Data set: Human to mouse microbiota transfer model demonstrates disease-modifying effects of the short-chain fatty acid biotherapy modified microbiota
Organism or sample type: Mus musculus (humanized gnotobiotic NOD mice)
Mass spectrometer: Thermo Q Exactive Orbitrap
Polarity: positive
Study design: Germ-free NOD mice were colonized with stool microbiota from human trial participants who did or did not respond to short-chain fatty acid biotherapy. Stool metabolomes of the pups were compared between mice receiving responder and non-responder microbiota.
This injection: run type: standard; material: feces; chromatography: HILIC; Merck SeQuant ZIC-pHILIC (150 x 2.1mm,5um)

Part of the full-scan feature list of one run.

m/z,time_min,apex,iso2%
198.1131,5.70,9.5e4,-
215.0941,5.70,9.1e4,-
260.1858,5.72,1.3e5,-
262.1444,5.72,9.7e4,-
93.0370,5.73,2.7e5,-
332.3312,5.73,1.3e5,-
127.0756,5.73,1.2e5,-
682.5201,5.73,1.1e5,-
147.9596,5.73,1.1e5,-
277.7313,5.73,1.0e5,-
121.0789,5.75,2.9e5,-
206.0487,5.75,2.8e5,-
218.2120,5.75,2.4e5,-
212.1283,5.75,1.7e5,-
121.0481,5.75,1.5e5,-
150.0490,5.75,1.3e5,-
384.2212,5.75,1.2e5,-
156.0769,5.76,1.7e5,-
340.3265,5.76,1.6e5,-
186.1495,5.76,1.1e5,-
213.9314,5.76,9.3e4,-
153.1016,5.78,1.9e5,-
106.9717,5.78,1.2e5,-
126.0551,5.78,1.1e5,-
679.5726,5.78,1.0e5,-
702.4954,5.78,1.0e5,-
89.0598,5.80,3.5e5,-
122.0726,5.80,1.5e5,-
100.1122,5.80,1.3e5,-
121.0741,5.81,2.6e5,-
225.1965,5.81,1.7e5,-
464.8833,5.81,1.7e5,-
212.0583,5.81,1.4e5,-
562.1152,5.81,1.3e5,-
146.0812,5.81,1.1e5,-
120.0809,5.83,1.3e5,-
116.1072,5.83,1.2e5,-
133.0861,5.86,3.7e5,-
349.1795,5.89,5.3e5,-
127.0867,5.89,2.0e5,-
142.1171,5.89,1.7e5,-
103.0543,5.90,3.4e5,-
128.9491,5.92,2.5e5,-
261.1215,5.94,2.8e5,-
194.0848,5.95,5.5e5,-
313.1763,5.95,3.3e5,-
389.8128,5.97,2.0e5,-
130.9668,5.98,2.4e5,-
164.0589,6.00,4.4e5,-
178.1346,6.01,4.8e5,-
405.1995,6.01,3.6e5,-
162.0227,6.01,3.0e5,-
138.0865,6.01,2.9e5,-
388.2518,6.03,3.1e5,-
564.1134,6.05,5.6e5,-
453.3773,6.05,4.5e5,-
148.0613,6.06,5.8e5,-
119.0351,6.06,5.0e5,-
304.2998,6.06,2.5e5,-
471.0830,6.08,5.6e5,-
92.0427,6.11,2.7e5,-
118.0864,6.12,3.2e5,-
95.0604,6.15,3.5e5,-
88.0758,6.15,3.4e5,-
235.0808,6.17,4.0e5,-
405.1995,6.17,3.9e5,-
86.0636,6.17,2.4e5,-
116.0707,6.17,2.3e5,-
86.0965,6.19,3.5e5,-
93.0320,6.19,3.3e5,-
188.0930,6.19,3.2e5,-
122.0588,6.20,3.2e5,-
250.0515,6.22,5.3e5,-
261.1215,6.22,3.6e5,-
217.1071,6.23,4.5e5,-
127.0867,6.30,4.0e5,-
277.2299,6.30,3.9e5,-
340.8818,6.31,3.6e5,-
172.1167,6.31,3.1e5,-
103.0543,6.33,2.9e5,-
136.0759,6.36,3.0e5,-
138.0866,6.36,2.9e5,-
697.5408,6.37,5.4e5,-
114.0914,6.37,4.2e5,-
158.1541,6.37,3.3e5,-
128.9489,6.37,2.9e5,-
121.0558,6.37,2.4e5,-
388.2528,6.39,4.3e5,-
130.9670,6.44,2.6e5,-
702.4964,6.44,2.5e5,-
139.0183,6.45,3.5e5,-
252.9288,6.45,2.2e5,-
111.0555,6.45,1.9e5,-
86.0965,6.47,2.8e5,-
257.9706,6.50,2.5e5,-
365.2070,6.52,1.9e5,-
227.1878,6.53,2.5e5,-
278.2120,6.53,1.9e5,-
252.1447,6.55,2.3e5,-
235.1179,6.56,3.4e5,-
